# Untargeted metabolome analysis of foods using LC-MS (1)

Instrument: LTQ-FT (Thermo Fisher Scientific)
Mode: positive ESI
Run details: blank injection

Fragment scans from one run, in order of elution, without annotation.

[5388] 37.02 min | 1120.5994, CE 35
390.405 [100%]
540.248 [36%]
768.392 [45%]
878.298 [32%]

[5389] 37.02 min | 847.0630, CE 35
295.331 [10%]
732.805 [39%]
789.013 [100%]
828.518 [33%]

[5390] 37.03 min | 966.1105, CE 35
376.436 [47%]
906.200 [59%]
947.602 [100%]

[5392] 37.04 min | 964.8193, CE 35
340.844 [40%]
735.329 [100%]
740.628 [22%]
947.074 [88%]

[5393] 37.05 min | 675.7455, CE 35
385.000 [16%]
541.543 [51%]
566.725 [33%]
603.861 [56%]
611.188 [100%]
631.582 [27%]
646.490 [61%]
648.685 [27%]
657.009 [48%]
667.009 [24%]

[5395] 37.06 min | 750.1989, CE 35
703.935 [100%]

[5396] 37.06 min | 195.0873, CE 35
133.179 [7%]
136.864 [2%]
138.038 [100%]
153.956 [13%]
163.131 [3%]
164.998 [5%]
167.087 [3%]
177.065 [9%]
186.099 [5%]

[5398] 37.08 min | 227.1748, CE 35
99.916 [3%]
209.230 [100%]

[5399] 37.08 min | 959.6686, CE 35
363.270 [82%]
903.388 [100%]
941.366 [60%]

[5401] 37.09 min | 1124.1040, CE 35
991.131 [14%]
992.173 [55%]
1053.015 [42%]
1074.113 [100%]
1100.636 [90%]
1103.337 [55%]

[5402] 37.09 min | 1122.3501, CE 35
646.241 [8%]
677.904 [10%]
778.084 [13%]
789.815 [15%]
790.506 [11%]
878.335 [19%]
879.108 [13%]
890.125 [100%]
989.956 [41%]
991.088 [28%]

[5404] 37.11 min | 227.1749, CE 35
100.049 [3%]
209.195 [100%]

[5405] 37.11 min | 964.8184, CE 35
372.214 [100%]

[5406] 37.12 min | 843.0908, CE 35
493.152 [43%]
611.319 [41%]
732.791 [39%]
788.536 [100%]
799.826 [30%]
825.531 [42%]

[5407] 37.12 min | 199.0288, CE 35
82.889 [22%]
92.961 [10%]
96.895 [45%]
100.051 [7%]
110.855 [11%]
125.055 [9%]
138.948 [7%]
153.111 [11%]
158.032 [100%]
171.172 [8%]

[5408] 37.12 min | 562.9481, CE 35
519.018 [100%]
544.311 [58%]

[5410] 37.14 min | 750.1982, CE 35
645.480 [12%]
659.136 [7%]
687.889 [12%]
731.920 [100%]
732.874 [10%]
738.513 [17%]
744.909 [62%]

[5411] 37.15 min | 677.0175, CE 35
400.742 [25%]
435.393 [14%]
558.585 [19%]
587.163 [100%]
618.684 [44%]
634.883 [22%]
658.331 [34%]
659.371 [25%]

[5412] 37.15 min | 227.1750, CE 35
100.026 [4%]
117.035 [2%]
209.102 [100%]

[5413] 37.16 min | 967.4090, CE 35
398.114 [25%]
687.592 [100%]
771.065 [90%]
920.929 [62%]
922.331 [19%]
952.028 [84%]

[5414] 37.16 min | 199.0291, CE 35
74.036 [7%]
83.021 [25%]
85.981 [5%]
96.959 [25%]
111.019 [20%]
121.026 [29%]
127.896 [8%]
157.843 [100%]
163.036 [18%]
181.032 [49%]

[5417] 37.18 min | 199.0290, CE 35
82.913 [25%]
92.928 [15%]
96.923 [32%]
100.003 [13%]
107.096 [11%]
110.908 [14%]
139.124 [12%]
157.873 [100%]
163.044 [12%]
180.925 [49%]

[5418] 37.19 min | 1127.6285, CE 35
590.472 [100%]

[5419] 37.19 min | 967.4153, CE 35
872.377 [100%]
879.840 [16%]

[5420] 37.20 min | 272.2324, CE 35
147.101 [6%]
197.107 [3%]
201.109 [3%]
210.935 [6%]
227.169 [100%]
228.928 [7%]
237.064 [4%]
240.971 [10%]
255.138 [30%]
258.324 [8%]

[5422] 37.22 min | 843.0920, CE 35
682.482 [48%]
711.680 [56%]
732.674 [33%]
744.764 [31%]
810.224 [100%]

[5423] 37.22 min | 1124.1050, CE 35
331.678 [100%]
890.216 [98%]

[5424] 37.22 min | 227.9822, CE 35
98.053 [2%]
100.062 [3%]
116.964 [2%]
186.821 [41%]
209.110 [100%]
210.099 [48%]

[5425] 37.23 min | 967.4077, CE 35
313.967 [14%]
797.575 [51%]
800.769 [9%]
935.140 [100%]
949.773 [29%]
952.048 [31%]

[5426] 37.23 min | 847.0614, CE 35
737.607 [11%]
789.714 [100%]
810.528 [30%]
816.333 [23%]
829.100 [82%]
833.399 [57%]
837.486 [50%]
